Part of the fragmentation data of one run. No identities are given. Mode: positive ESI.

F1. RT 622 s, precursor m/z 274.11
mz <- c(98.9206, 211.1880, 215.2179, 228.0516, 230.0051, 232.1150, 246.0529, 255.1403, 256.0263, 256.9817)
intensity <- c(5, 6, 6, 64, 5, 7, 100, 6, 68, 9)

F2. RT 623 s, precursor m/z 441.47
mz <- c(314.3066, 361.2857, 377.4116, 379.2917, 382.1741, 395.0476, 396.1072, 397.1194, 398.1417, 405.1069, 406.1090, 423.2021, 424.1078, 432.3752)
intensity <- c(5, 5, 5, 5, 5, 10, 8, 15, 7, 16, 7, 100, 58, 6)

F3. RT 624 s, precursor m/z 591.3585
mz <- c(221.0358, 265.1806, 353.0679, 397.1323, 464.0544, 485.2759, 503.0779, 511.2706, 528.2723, 529.1791, 530.2673, 544.6971, 545.2979, 546.0905, 547.1255, 554.9986, 556.0505, 569.2587, 572.3354, 573.1766, 574.2191, 581.8859)
intensity <- c(5, 6, 5, 7, 5, 6, 9, 6, 6, 6, 6, 8, 6, 5, 26, 19, 11, 5, 6, 100, 40, 15)

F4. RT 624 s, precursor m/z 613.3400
mz <- c(533.1294, 549.3345, 551.1772, 559.0867, 567.2967, 568.1589, 569.2659, 570.2299, 577.1656, 578.0948, 581.0921, 595.1531, 596.1662, 605.0546)
intensity <- c(7, 6, 6, 6, 6, 5, 14, 9, 7, 4, 7, 100, 25, 5)

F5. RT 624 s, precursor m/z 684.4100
mz <- c(227.0343, 454.3377, 570.1829, 640.2359, 648.1135, 665.6781, 666.3098, 667.2261)
intensity <- c(15, 15, 35, 10, 5, 4, 100, 8)

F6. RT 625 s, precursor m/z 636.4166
mz <- c(221.1499, 308.9879, 353.1679, 397.0710, 547.1063, 556.2011, 574.3339, 575.2664, 590.1733, 591.1460, 591.8849, 592.4022, 600.2480, 600.9594, 605.1666, 618.0751, 619.0442, 626.6673)
intensity <- c(4, 5, 4, 5, 7, 6, 9, 5, 6, 100, 10, 5, 8, 13, 4, 80, 37, 10)

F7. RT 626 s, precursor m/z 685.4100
mz <- c(227.1093, 454.2925, 455.3575, 553.2058, 570.1741, 571.2766, 640.3923, 641.3015, 649.3517, 666.3164, 667.2203, 668.0165)
intensity <- c(21, 25, 6, 6, 65, 27, 6, 9, 8, 100, 96, 11)

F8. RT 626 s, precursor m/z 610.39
mz <- c(549.1740, 566.1972, 574.0339, 574.9050, 578.8033, 592.1537, 593.0399, 600.9892)
intensity <- c(4, 11, 8, 15, 5, 76, 100, 8)

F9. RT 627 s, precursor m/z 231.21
mz <- c(128.0612, 142.9580, 170.0459, 199.1318, 203.0523, 213.0627)
intensity <- c(11, 8, 11, 100, 4, 15)

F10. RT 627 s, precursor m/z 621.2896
mz <- c(245.0797, 259.1486, 303.1186, 304.1191, 305.0453, 318.1616, 426.0961, 427.2576, 500.3578, 501.3067, 549.2386, 559.2988, 560.1931, 575.3552, 576.2382, 577.3322, 578.2623, 585.2230, 586.0911, 603.2144, 604.1514, 612.2912)
intensity <- c(12, 9, 6, 11, 7, 6, 55, 6, 13, 4, 4, 12, 8, 5, 4, 14, 4, 17, 5, 100, 27, 4)

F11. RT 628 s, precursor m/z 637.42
mz <- c(288.2906, 555.2912, 557.1545, 563.0569, 573.0444, 575.2664, 577.1223, 591.1906, 592.1840, 593.2648, 594.1226, 601.0857, 602.0328, 605.1746, 606.2109, 618.3564, 619.1447, 620.1521, 627.6599, 628.7111)
intensity <- c(4, 4, 7, 4, 6, 9, 7, 15, 20, 21, 8, 20, 12, 6, 5, 7, 100, 43, 7, 7)

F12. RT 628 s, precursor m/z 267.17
mz <- c(126.9390, 220.9923, 231.0509, 239.0313, 249.1211, 249.9805)
intensity <- c(55, 15, 5, 6, 100, 5)

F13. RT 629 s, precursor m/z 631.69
mz <- c(500.2394, 543.2662, 549.1729, 569.2185, 577.0600, 577.7352, 584.9158, 587.1316, 588.4724, 595.0955, 596.0939, 596.9937, 599.1699, 613.1395, 614.2000, 615.3769, 621.9434)
intensity <- c(5, 4, 9, 9, 5, 5, 5, 22, 15, 15, 10, 4, 5, 100, 81, 5, 5)

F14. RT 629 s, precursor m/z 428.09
mz <- c(194.1160, 240.2069, 269.0410, 282.1312, 300.1872, 365.0942, 366.1602, 368.0308, 382.1717, 383.1545, 384.2028, 391.1951, 392.1981, 393.1188, 396.1664, 400.3085, 409.2378, 410.1272, 411.0465)
intensity <- c(4, 19, 6, 36, 77, 6, 5, 16, 19, 8, 13, 11, 13, 12, 5, 4, 45, 100, 21)

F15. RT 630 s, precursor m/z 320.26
mz <- c(107.1036, 111.9805, 120.9423, 124.1186, 148.9894, 159.0540, 164.0320, 175.1503, 176.1000, 192.0911, 206.1606, 233.0788, 260.1442, 262.2552, 274.1150, 275.1519, 276.2027, 284.2421, 292.0481, 302.0851, 303.1105, 310.9637)
intensity <- c(5, 9, 10, 7, 8, 5, 6, 5, 7, 10, 6, 5, 7, 5, 27, 10, 31, 10, 10, 100, 16, 5)

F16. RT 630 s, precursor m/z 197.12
mz <- c(106.9331, 135.0053, 160.9769, 169.0039, 179.0882)
intensity <- c(4, 43, 10, 4, 100)

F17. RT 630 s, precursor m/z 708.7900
mz <- c(646.2838, 647.5972, 663.3495, 664.2343, 665.2337, 672.0114, 673.0442, 681.8256, 690.1156, 690.9984, 699.2352)
intensity <- c(9, 8, 4, 16, 12, 13, 12, 5, 100, 71, 8)

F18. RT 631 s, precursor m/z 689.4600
mz <- c(591.2278, 609.7104, 626.9541, 636.1385, 639.5591, 645.3011, 646.2899, 653.2739, 654.0734, 671.1774, 672.1239, 679.9667)
intensity <- c(5, 6, 8, 6, 5, 17, 6, 19, 12, 100, 28, 8)

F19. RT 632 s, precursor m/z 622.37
mz <- c(367.0617, 458.8987, 541.0945, 542.2511, 560.2758, 561.2480, 562.2261, 568.0914, 577.1222, 578.1102, 579.1852, 579.7074, 586.2151, 587.0312, 590.0587, 603.4539, 604.2135, 605.0994, 613.0719)
intensity <- c(4, 4, 6, 4, 7, 5, 5, 5, 4, 7, 4, 5, 11, 11, 5, 5, 92, 100, 6)

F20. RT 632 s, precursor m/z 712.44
mz <- c(305.1573, 567.2485, 585.1132, 624.1226, 632.2487, 641.3983, 650.3627, 651.1782, 659.1398, 666.0509, 667.2899, 668.2266, 675.9245, 676.5923, 677.3190, 680.4024, 684.4935, 689.7435, 693.5044, 694.2463, 695.2296, 702.7844)
intensity <- c(8, 5, 14, 4, 7, 7, 13, 5, 33, 8, 7, 23, 21, 10, 7, 6, 6, 5, 7, 100, 20, 5)

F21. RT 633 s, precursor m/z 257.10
mz <- c(186.0350, 197.1594, 198.1890, 211.0511, 213.0622, 214.0635, 215.1146, 221.0581, 229.1453, 238.0956, 239.0142, 240.1312)
intensity <- c(31, 22, 14, 4, 8, 77, 13, 5, 6, 21, 52, 100)

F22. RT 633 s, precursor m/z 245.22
mz <- c(128.0152, 160.0562, 227.0204, 228.1018)
intensity <- c(5, 28, 14, 100)

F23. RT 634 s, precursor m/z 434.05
mz <- c(288.2198, 388.1447, 389.2175, 390.1983, 398.2533, 415.2622, 416.0981, 417.0720)
intensity <- c(11, 6, 4, 8, 7, 28, 100, 7)

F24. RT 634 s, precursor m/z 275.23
mz <- c(127.9841, 159.9945, 215.1294, 228.9916, 230.1112, 231.0652, 233.0150, 243.1106, 247.1917, 257.0505, 258.1243)
intensity <- c(25, 100, 5, 12, 7, 11, 11, 6, 11, 77, 26)

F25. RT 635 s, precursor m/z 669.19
mz <- c(393.1575, 467.8538, 541.0950, 581.4371, 606.0151, 607.2697, 608.2416, 615.4155, 622.4094, 623.2585, 624.3688, 625.2633, 626.0424, 632.2528, 633.1138, 634.1893, 641.3477, 647.1172, 650.3094, 651.0791, 652.1971, 659.8731)
intensity <- c(5, 5, 6, 6, 11, 20, 7, 6, 5, 10, 10, 13, 7, 11, 29, 6, 6, 6, 64, 100, 21, 12)

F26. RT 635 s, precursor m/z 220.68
mz <- c(161.1448, 162.0470, 164.1271, 174.0339, 175.0624, 176.0128, 177.0154, 178.0082, 179.1073, 189.0943, 191.0551, 192.0317, 193.0423, 202.0448, 203.0220, 203.9724)
intensity <- c(13, 6, 6, 16, 12, 13, 10, 15, 12, 5, 5, 16, 19, 90, 100, 7)

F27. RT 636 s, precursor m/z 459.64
mz <- c(262.2159, 379.1670, 396.1251, 397.1474, 400.2386, 413.1672, 414.2440, 415.1617, 416.1156, 423.0993, 424.1656, 425.0228, 427.1136, 428.1623, 431.3527, 441.1569, 442.1904, 443.0005)
intensity <- c(4, 6, 5, 10, 6, 9, 13, 15, 13, 18, 15, 6, 7, 5, 5, 100, 100, 7)

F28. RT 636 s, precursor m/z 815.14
mz <- c(415.0972, 609.1067, 633.9207, 686.9398, 689.3796, 734.1053, 735.1355, 752.2090, 753.1021, 754.7391, 769.4530, 770.0959, 771.4591, 777.9761, 778.5488, 779.1912, 788.3192, 794.2005, 796.3530, 797.2382, 802.4885, 806.3873)
intensity <- c(5, 12, 11, 8, 6, 15, 11, 10, 20, 11, 7, 8, 17, 14, 10, 42, 16, 8, 53, 100, 6, 9)

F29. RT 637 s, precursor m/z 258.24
mz <- c(115.1150, 197.1581, 198.1410, 240.1014, 241.1421)
intensity <- c(4, 18, 20, 100, 32)

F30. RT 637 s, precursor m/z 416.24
mz <- c(220.0861, 288.0878, 318.1803, 328.1320, 330.2132, 353.1518, 353.9982, 356.0583, 370.2075, 371.2693, 372.1866, 373.2534, 380.1233, 381.0780, 384.1353, 388.0444, 398.0982, 399.0456, 406.7073)
intensity <- c(69, 4, 6, 5, 6, 5, 6, 6, 7, 7, 16, 5, 9, 15, 4, 7, 100, 40, 4)

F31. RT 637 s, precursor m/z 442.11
mz <- c(254.1135, 296.2692, 314.1851, 379.0173, 380.2266, 382.0138, 388.9124, 395.2145, 396.1205, 397.1580, 398.2595, 399.1543, 405.1014, 406.1156, 406.9753, 414.1342, 423.1983, 424.1057, 425.0840, 432.6544)
intensity <- c(23, 9, 71, 5, 5, 8, 5, 6, 11, 11, 9, 6, 9, 20, 27, 4, 47, 100, 27, 6)

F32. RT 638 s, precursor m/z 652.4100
mz <- c(309.1275, 591.2666, 608.2466, 616.0856, 617.3074, 634.2437, 635.2490)
intensity <- c(4, 5, 10, 9, 6, 56, 100)

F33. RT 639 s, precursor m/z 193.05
mz <- c(119.0286, 123.0085, 124.8312, 132.9299, 136.9891, 147.0269, 149.0590, 150.1699, 150.9772, 151.9666, 163.0809, 164.0441, 164.9477, 174.0329, 174.9553, 176.0959, 178.0278)
intensity <- c(9, 5, 5, 79, 11, 8, 15, 7, 21, 8, 9, 7, 65, 7, 100, 14, 13)

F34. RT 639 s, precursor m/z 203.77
mz <- c(125.9672, 138.0766, 157.1097, 159.9747, 160.9474, 162.0094, 168.0385, 172.9750, 175.0024, 176.1353, 185.0458, 186.0504, 187.0174)
intensity <- c(26, 7, 5, 20, 6, 6, 12, 5, 17, 15, 22, 100, 7)

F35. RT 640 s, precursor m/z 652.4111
mz <- c(609.2408, 617.1642, 618.0540, 635.1971, 636.2026)
intensity <- c(7, 6, 5, 55, 100)

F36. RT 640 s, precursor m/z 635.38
mz <- c(220.8129, 265.1206, 353.0148, 547.1157, 573.2519, 589.0577, 590.1518, 591.2864, 592.2965, 599.1184, 603.0026, 613.0839, 617.1694, 618.0974, 625.8715)
intensity <- c(4, 8, 6, 8, 8, 4, 5, 17, 5, 11, 6, 7, 100, 30, 16)

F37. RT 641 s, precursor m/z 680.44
mz <- c(265.0339, 485.0867, 547.1486, 552.3732, 590.4242, 591.1390, 618.3590, 619.3538, 621.0007, 626.2173, 627.3616, 634.4005, 635.1917, 636.0709, 636.6556, 637.4092, 644.0340, 645.1592, 662.0654, 662.7437, 663.2820, 670.9419)
intensity <- c(6, 7, 4, 5, 4, 5, 8, 6, 7, 8, 5, 6, 89, 18, 4, 11, 13, 16, 100, 21, 26, 4)

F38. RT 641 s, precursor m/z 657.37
mz <- c(488.0475, 538.2696, 577.3146, 595.0927, 603.0757, 613.1950, 614.4050, 621.0361, 638.4440, 639.2115, 640.1552, 647.7717)
intensity <- c(4, 4, 5, 5, 4, 15, 8, 14, 5, 100, 32, 8)

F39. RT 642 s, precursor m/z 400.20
mz <- c(266.1557, 320.2462, 338.1184, 346.2230, 356.1594, 364.1146, 365.0948, 382.1437, 383.0928)
intensity <- c(10, 12, 43, 4, 17, 24, 4, 100, 11)

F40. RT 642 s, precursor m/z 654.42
mz <- c(592.3965, 610.1608, 618.1871, 619.0571, 636.1783, 637.1658, 644.9003)
intensity <- c(5, 8, 6, 5, 94, 100, 6)

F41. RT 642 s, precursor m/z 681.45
mz <- c(353.2045, 547.1743, 591.1554, 619.3419, 634.6290, 635.2628, 636.1588, 637.2152, 638.0756, 644.9476, 663.1551, 664.0688, 672.4318)
intensity <- c(7, 5, 6, 6, 4, 100, 30, 14, 4, 7, 68, 24, 7)

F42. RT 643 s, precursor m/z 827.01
mz <- c(542.7192, 685.2800, 724.1855, 745.1269, 747.2046, 762.4261, 764.2030, 772.9307, 773.6862, 781.2421, 782.3351, 783.1465, 783.6471, 790.6495, 791.3793, 792.3991, 794.5280, 795.7479, 804.8084, 808.1883, 809.2087, 818.1486)
intensity <- c(5, 5, 7, 5, 5, 6, 9, 5, 9, 5, 19, 13, 5, 15, 5, 5, 5, 14, 5, 84, 100, 5)

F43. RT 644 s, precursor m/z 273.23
mz <- c(128.0049, 182.0274, 212.9995, 214.0921, 227.0524, 228.1527, 229.1161, 237.1324, 245.0955, 255.0388, 256.1819)
intensity <- c(79, 9, 4, 35, 12, 4, 5, 16, 10, 100, 17)

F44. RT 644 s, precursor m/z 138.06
mz <- c(69.0725, 82.0730, 94.9027, 108.9506, 109.9049, 119.9611, 120.9304, 123.0180)
intensity <- c(6, 16, 5, 5, 82, 100, 31, 11)

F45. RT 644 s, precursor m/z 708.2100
mz <- c(399.0253, 522.1248, 571.2761, 580.4593, 628.0352, 646.2159, 653.8491, 654.9715, 655.5486, 662.0344, 663.1962, 664.3141, 666.2883, 671.3461, 672.1570, 676.0232, 686.8830, 689.3336, 690.1957, 691.1387, 698.6608, 699.3292)
intensity <- c(6, 5, 5, 5, 8, 9, 6, 10, 5, 6, 7, 29, 7, 11, 25, 9, 5, 36, 100, 24, 13, 8)

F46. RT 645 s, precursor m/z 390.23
mz <- c(202.0762, 220.1785, 328.2173, 330.2017, 344.1273, 346.2031, 347.2582, 354.0742, 372.1773, 372.6895, 373.2191)
intensity <- c(4, 25, 10, 10, 6, 100, 7, 6, 58, 5, 6)

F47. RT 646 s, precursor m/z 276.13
mz <- c(175.9713, 190.0834, 208.2306, 212.1027, 214.1251, 216.0326, 218.0405, 230.0879, 231.0279, 232.0991, 233.9543, 244.0644, 248.0911, 257.0987, 258.0571, 258.9328, 260.2204)
intensity <- c(4, 4, 9, 6, 4, 11, 21, 22, 7, 6, 6, 7, 11, 5, 100, 8, 4)

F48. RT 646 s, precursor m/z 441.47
mz <- c(220.2383, 314.1573, 334.2141, 379.1516, 380.2250, 381.1642, 382.0658, 388.1698, 395.0349, 396.0499, 397.0183, 398.1700, 405.1438, 406.0421, 409.0879, 410.2806, 411.3557, 412.2311, 423.1334, 424.0944, 432.1783, 432.9075)
intensity <- c(7, 9, 10, 6, 12, 5, 5, 4, 11, 14, 13, 11, 17, 15, 10, 4, 11, 13, 100, 59, 4, 5)

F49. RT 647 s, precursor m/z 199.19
mz <- c(71.9199, 83.9709, 93.9381, 94.8882, 95.9041, 96.9744, 97.9525, 108.0064, 110.8976, 114.0180, 121.1441, 128.0604, 134.9943, 139.1283, 153.0575, 157.0847, 158.0002, 163.1034, 166.9308, 171.0068, 180.9765, 182.1117)
intensity <- c(5, 4, 7, 6, 4, 8, 8, 5, 7, 5, 5, 4, 6, 6, 15, 11, 17, 5, 6, 17, 100, 13)

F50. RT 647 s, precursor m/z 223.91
mz <- c(138.0157, 162.9861, 164.0590, 164.9184, 166.0708, 166.9840, 176.9800, 177.9515, 179.0416, 180.1026, 180.9002, 182.0761, 182.8465, 192.1098, 195.0906, 196.1604, 205.0746, 206.0120, 207.0008)
intensity <- c(5, 15, 10, 12, 7, 4, 24, 14, 8, 4, 5, 6, 9, 5, 8, 8, 71, 100, 9)

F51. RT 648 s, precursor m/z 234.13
mz <- c(190.1041, 192.1183, 206.0732, 216.0868, 217.0215)
intensity <- c(5, 4, 7, 46, 100)

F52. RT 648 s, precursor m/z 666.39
mz <- c(594.2959, 604.1798, 605.2598, 622.2266, 623.0946, 630.1201, 631.0265, 648.1130, 649.1994)
intensity <- c(4, 6, 5, 11, 6, 6, 23, 67, 100)

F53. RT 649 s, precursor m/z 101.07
mz <- c(58.8448, 59.7964, 82.9913)
intensity <- c(38, 100, 12)

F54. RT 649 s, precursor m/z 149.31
mz <- c(93.0528, 106.9084, 108.0183, 121.0062, 130.9317, 131.8760, 133.0186)
intensity <- c(34, 58, 16, 100, 56, 6, 18)

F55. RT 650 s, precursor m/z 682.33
mz <- c(575.3431, 584.0635, 605.5829, 621.2765, 628.1352, 635.4705, 636.2368, 637.1573, 638.1079, 639.2527, 646.0866, 646.8318, 649.8492, 650.6843, 653.9783, 659.5986, 661.0366, 663.2068, 664.1598, 665.2014, 672.6135, 673.1190)
intensity <- c(6, 5, 5, 5, 5, 8, 9, 11, 25, 7, 19, 24, 5, 6, 7, 6, 6, 36, 100, 34, 9, 11)

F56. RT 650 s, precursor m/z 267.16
mz <- c(221.1253, 231.0573, 239.0136, 249.0458, 250.0979)
intensity <- c(14, 47, 8, 100, 4)

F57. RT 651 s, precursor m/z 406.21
mz <- c(149.8794, 151.9305, 188.0187, 214.0507, 216.1027, 244.1367, 274.0964, 308.1963, 309.2231, 344.1910, 346.1804, 352.3087, 360.2107, 361.0736, 362.2419, 370.1046, 376.2257, 377.2376, 387.3601, 388.2122, 389.0830, 406.2140)
intensity <- c(5, 7, 5, 5, 14, 7, 10, 46, 9, 9, 5, 7, 13, 6, 15, 19, 77, 20, 8, 100, 16, 69)

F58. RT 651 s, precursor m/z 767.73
mz <- c(303.2740, 670.4570, 687.1361, 705.0621, 721.0056, 723.1454, 724.2476, 731.1558, 732.1857, 735.3836, 736.1702, 740.6071, 749.1268, 750.0939)
intensity <- c(4, 5, 9, 11, 8, 23, 16, 11, 18, 4, 8, 6, 100, 77)

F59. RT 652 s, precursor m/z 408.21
mz <- c(216.0962, 310.1882, 311.1461, 334.3117, 346.2424, 362.1331, 363.1930, 364.1682, 372.1193, 372.9211, 376.1328, 377.1635, 378.1374, 379.1677, 389.2018, 390.1034, 391.1220)
intensity <- c(8, 20, 4, 4, 8, 14, 8, 7, 19, 4, 5, 6, 55, 15, 8, 100, 23)

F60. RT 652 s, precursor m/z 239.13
mz <- c(163.1123, 178.9474, 183.0754, 193.0182, 194.0846, 195.0557, 197.0087, 203.1280, 206.9854, 210.9337, 221.0154, 222.0444)
intensity <- c(4, 9, 5, 7, 5, 5, 6, 7, 4, 8, 100, 17)

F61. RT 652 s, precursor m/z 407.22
mz <- c(150.0542, 151.9481, 153.9879, 216.0602, 262.1670, 308.1833, 309.1064, 310.2111, 345.1432, 347.1394, 361.1832, 363.2767, 364.1481, 371.2071, 372.2454, 375.0982, 376.2114, 377.2441, 378.1926, 388.2180, 389.0739, 390.1130)
intensity <- c(6, 5, 4, 7, 4, 8, 13, 14, 5, 5, 17, 14, 7, 19, 8, 7, 15, 35, 31, 13, 100, 35)

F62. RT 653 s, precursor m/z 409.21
mz <- c(303.1741, 310.1868, 311.2431, 323.3661, 327.0805, 345.0895, 363.0568, 364.2806, 365.2515, 373.1430, 377.2635, 378.2698, 379.1055, 386.7407, 390.0895, 391.1325, 392.0863)
intensity <- c(4, 6, 4, 4, 4, 5, 13, 6, 13, 12, 5, 5, 12, 5, 12, 100, 19)

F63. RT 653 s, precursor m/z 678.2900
mz <- c(615.1285, 615.9560, 616.6597, 631.9649, 633.2154, 633.7403, 634.2913, 641.1736, 641.6940, 642.2166, 643.1075, 647.5101, 648.3246, 659.2351, 660.2011, 661.2072, 668.9806, 669.5797)
intensity <- c(9, 5, 4, 6, 5, 4, 21, 8, 7, 24, 4, 5, 4, 26, 100, 24, 9, 5)

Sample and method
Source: Ircinia campana
MS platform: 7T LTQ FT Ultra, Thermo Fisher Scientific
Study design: Dissolved organic matter in reef seawater was profiled to test how sponge metabolism changes its composition. Seawater entering (inhalant) and exiting (exhalent) two Caribbean sponge species was compared with off reef seawater.
Material: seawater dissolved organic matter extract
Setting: near-shore hard bottom reef
Method: reverse phase LC, positive ESI, FT-ICR
Treatment: inhalant reef water
Dataset: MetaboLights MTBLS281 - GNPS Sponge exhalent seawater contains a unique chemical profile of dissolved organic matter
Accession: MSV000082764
